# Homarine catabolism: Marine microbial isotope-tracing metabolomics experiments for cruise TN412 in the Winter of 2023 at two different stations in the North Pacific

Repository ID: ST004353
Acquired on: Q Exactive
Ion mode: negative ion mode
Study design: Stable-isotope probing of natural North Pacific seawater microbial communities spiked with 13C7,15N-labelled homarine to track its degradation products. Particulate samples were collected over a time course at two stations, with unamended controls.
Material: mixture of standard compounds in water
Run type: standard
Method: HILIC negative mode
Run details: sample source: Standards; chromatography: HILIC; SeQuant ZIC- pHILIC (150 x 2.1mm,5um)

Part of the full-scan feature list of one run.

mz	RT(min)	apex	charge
182.012	9.54	5.1e5	-
91.029	9.69	1.0e6	1
282.084	9.75	1.8e6	1
121.051	9.75	5.2e5	-
120.056	9.75	4.9e5	-
256.059	9.85	7.1e5	1
74.993	9.96	7.1e5	-
61.987	9.97	2.2e6	-
91.029	9.97	9.6e5	-
154.017	10.04	7.4e6	1
61.987	10.07	2.3e6	-
141.066	10.10	2.3e6	1
784.150	10.19	4.6e5	1
455.097	10.27	6.4e5	1
172.957	10.31	5.2e5	-
91.029	10.33	8.5e5	-
74.993	10.33	8.1e5	-
132.056	10.33	7.9e5	-
90.970	10.36	5.5e5	-
76.969	10.39	6.5e5	-
74.993	10.40	6.8e5	-
135.029	10.45	7.6e6	1
253.093	10.45	2.4e6	1
61.016	10.50	5.9e5	-
74.993	10.54	1.0e6	-
90.970	10.54	8.5e5	-
61.987	10.63	2.0e6	-
62.996	10.68	4.2e6	-
160.061	10.69	4.0e6	1
61.987	10.69	2.1e6	-
239.115	10.69	1.8e6	1
142.050	10.69	9.5e5	1
116.071	10.69	4.2e5	-
90.970	10.75	5.0e5	-
90.970	10.82	6.1e5	-
181.071	10.83	4.5e6	1
74.993	10.88	8.9e5	-
61.987	10.92	2.0e6	-
76.969	10.92	6.1e5	-
116.927	10.92	5.4e5	-
